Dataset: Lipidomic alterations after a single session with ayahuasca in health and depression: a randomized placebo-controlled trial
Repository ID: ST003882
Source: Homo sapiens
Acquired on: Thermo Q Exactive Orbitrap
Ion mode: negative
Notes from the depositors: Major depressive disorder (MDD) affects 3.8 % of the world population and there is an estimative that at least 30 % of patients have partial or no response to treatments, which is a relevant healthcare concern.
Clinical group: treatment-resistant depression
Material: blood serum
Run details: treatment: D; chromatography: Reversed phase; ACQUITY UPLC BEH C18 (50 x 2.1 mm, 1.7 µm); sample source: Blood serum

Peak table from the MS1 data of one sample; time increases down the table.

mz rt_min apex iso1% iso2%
139.007 0.76 6.5e6 4 4
203.002 0.76 2.0e6 7 -
134.895 0.76 1.7e6 - -
188.986 0.76 1.7e6 8 -
126.905 0.76 1.4e6 - -
212.002 0.76 8.9e5 - -
254.882 0.76 8.3e5 - -
252.884 0.76 8.1e5 - -
181.000 0.76 6.3e5 - -
191.020 0.76 5.8e5 - -
167.021 0.77 8.6e7 5 1
187.007 0.77 3.6e7 8 4
240.979 0.77 1.2e7 6 3
172.991 0.77 3.5e6 6 4
154.919 0.77 3.3e6 - -
174.937 0.77 2.2e6 - -
132.868 0.77 2.1e6 - -
307.082 0.77 1.9e6 17 -
216.909 0.77 1.6e6 - -
156.916 0.77 1.2e6 - -
168.018 0.77 1.0e6 - -
355.035 0.77 8.6e5 - -
443.259 0.77 8.1e5 33 -
212.877 0.77 6.1e5 - -
437.145 0.77 6.0e5 - -
202.997 0.77 5.5e5 - -
115.004 0.77 5.5e5 - -
178.051 0.78 4.1e6 - -
353.014 0.78 2.8e6 18 48
255.088 0.78 1.5e6 - -
263.104 0.78 1.3e6 13 -
130.957 0.78 1.2e6 - -
189.040 0.78 1.1e6 - -
259.028 0.78 9.9e5 - -
201.113 0.78 8.9e5 - -
234.859 0.78 8.9e5 - -
245.049 0.78 7.4e5 - -
245.103 0.78 7.0e5 - -
136.863 0.78 6.8e5 - -
442.265 0.78 6.8e5 - -
239.092 0.78 6.5e5 - -
185.057 0.78 6.3e5 - -
165.019 0.78 6.1e5 - -
145.051 0.78 5.7e5 - -
236.856 0.78 5.6e5 - -
128.035 0.80 8.6e6 5 -
367.158 0.80 7.5e5 - -
315.145 0.80 6.4e5 21 -
118.970 0.80 5.9e5 - -
188.035 0.80 5.8e5 - -
181.051 0.80 5.6e5 - -
208.935 0.81 2.8e7 - -
210.932 0.81 1.1e7 - -
209.934 0.81 2.7e6 - -
116.973 0.81 1.8e6 - -
211.931 0.81 9.4e5 20 -
212.928 0.81 7.0e5 - -
171.066 0.81 5.7e5 - -
286.912 0.82 1.5e7 - -
232.925 0.82 9.0e6 - -
288.909 0.82 6.2e6 - -
364.889 0.82 3.3e6 20 46
287.911 0.82 2.1e6 - -
268.902 0.82 1.4e6 - -
233.924 0.82 1.3e6 7 -
235.954 0.82 1.1e6 - -
289.909 0.82 8.9e5 - -
234.921 0.82 7.9e5 - -
442.867 0.82 7.4e5 - -
391.908 0.82 6.8e5 - -
270.898 0.82 5.8e5 - -
346.878 0.83 9.9e5 21 48
328.959 0.83 7.9e5 10 41
200.945 0.83 7.2e5 - -
370.869 0.83 6.8e5 - -
185.082 0.83 6.8e5 - -
146.966 0.85 1.1e7 - -
119.947 0.86 2.1e6 - -
121.944 0.86 6.6e5 - -
146.046 0.87 1.2e6 - -
167.932 0.88 2.5e6 - -
169.929 0.88 8.1e5 - -
146.966 0.89 1.7e7 - -
171.027 0.89 2.6e6 5 -
174.002 0.89 1.6e6 - -
201.038 0.89 1.3e6 - -
311.140 0.89 6.8e5 25 -
262.990 0.89 6.2e5 - -
242.176 0.91 1.0e6 11 -
151.026 0.92 6.4e5 - -
269.088 0.93 2.3e6 10 -
127.001 0.93 2.1e6 5 -
269.131 0.93 9.0e5 12 -
375.179 0.93 7.7e5 20 -
293.176 0.94 9.4e6 18 2
239.129 0.94 1.0e6 13 -
236.105 0.94 7.0e5 14 -
215.033 0.95 3.5e7 6 32
242.052 0.95 7.2e6 7 2
143.108 0.95 2.1e6 - -
113.024 0.95 1.4e6 - -
199.038 0.95 7.5e5 - -
179.056 0.97 1.2e7 6 1
161.045 0.97 3.2e6 6 -
124.007 0.97 2.7e6 - -
223.082 0.97 2.1e6 10 -
239.077 0.97 1.8e6 9 -
119.035 0.97 1.5e6 - -
143.035 0.97 1.3e6 8 -
101.024 0.97 1.0e6 - -
265.148 0.97 5.9e5 - -
131.035 0.97 5.7e5 - -
172.958 0.98 1.2e7 - -
314.928 0.98 1.2e6 - -
173.957 0.98 1.2e6 - -
112.986 0.98 7.8e5 - -
297.153 0.99 8.5e5 15 -
151.040 1.03 1.2e6 10 -
136.017 1.03 5.6e5 - -
435.202 1.04 2.2e7 24 4
215.005 1.04 2.0e6 - -
411.158 1.05 5.3e6 26 29
438.177 1.05 3.6e6 23 5
180.067 1.05 2.4e6 - -
421.187 1.05 8.8e5 26 -
277.108 1.05 6.4e5 18 -
297.134 1.07 7.1e5 15 -
468.282 1.08 1.0e6 31 10
477.213 1.09 4.9e6 25 5
203.083 1.10 2.6e6 13 -
311.169 1.10 2.1e6 19 6
174.955 1.10 9.6e5 - -
453.169 1.10 8.0e5 28 32
154.947 1.13 6.2e6 - -
212.090 1.13 1.2e6 9 -
793.381 1.13 9.0e5 49 15
164.072 1.14 2.9e6 8 -
130.087 1.15 6.2e6 7 -
116.072 1.15 1.7e6 6 -
198.075 1.15 6.6e5 - -
145.062 1.19 2.2e6 6 -
114.056 1.19 9.1e5 - -
325.184 1.21 2.2e6 21 -
219.106 1.21 1.2e6 7 -
179.071 1.24 5.7e6 10 -
230.039 1.24 6.8e5 - -
445.187 1.25 8.7e5 25 -
374.894 1.25 6.7e5 - -
232.979 1.26 1.3e6 - -
719.344 1.27 8.8e5 52 13
722.319 1.27 6.5e5 49 12
758.047 1.32 8.1e5 36 17
339.200 1.37 1.5e6 19 6
156.991 1.41 4.5e6 4 7
473.218 1.41 2.5e6 27 6
199.170 1.45 1.4e6 11 -
448.174 1.56 1.1e7 22 3
445.200 1.56 6.7e6 20 4
421.155 1.56 6.1e6 21 33
469.140 1.56 1.0e6 18 33
233.103 1.58 3.0e6 7 7
293.125 1.58 1.0e6 - -
225.186 1.58 7.9e5 14 -
143.108 1.67 1.3e6 - -
250.145 1.72 9.1e5 15 -
313.931 1.73 1.5e6 - -
292.892 1.77 1.3e6 - -
310.902 1.82 1.4e6 - -
167.932 1.84 3.3e6 - -
169.929 1.84 1.1e6 - -
146.966 1.85 2.2e7 - -
119.947 1.85 1.1e6 - -
440.949 1.90 1.6e6 - -
358.946 1.90 1.5e6 12 -
263.013 1.90 9.3e5 - -
358.995 1.90 8.9e5 - -
320.997 1.90 8.0e5 15 -
440.998 1.90 7.5e5 - -
608.991 1.90 5.8e5 - -
141.017 1.92 4.1e8 0 1
305.023 1.92 1.2e8 9 2
387.026 1.92 1.0e8 11 3
223.020 1.92 5.9e7 6 1
469.029 1.92 5.9e7 13 4
551.032 1.92 3.6e7 16 4
633.035 1.92 2.2e7 18 5
142.020 1.92 1.8e7 1 -
715.039 1.92 1.4e7 20 7
127.001 1.92 1.3e7 4 -
291.008 1.92 7.3e6 9 -
537.017 1.92 6.4e6 16 -
797.042 1.92 4.9e6 27 8
143.991 1.92 4.6e6 - -
619.020 1.92 3.9e6 18 -
701.023 1.92 3.1e6 18 -
254.961 1.92 2.7e6 - -
879.045 1.92 2.6e6 21 -
345.015 1.92 2.2e6 8 -
362.982 1.92 1.7e6 - -
783.026 1.92 1.6e6 - -
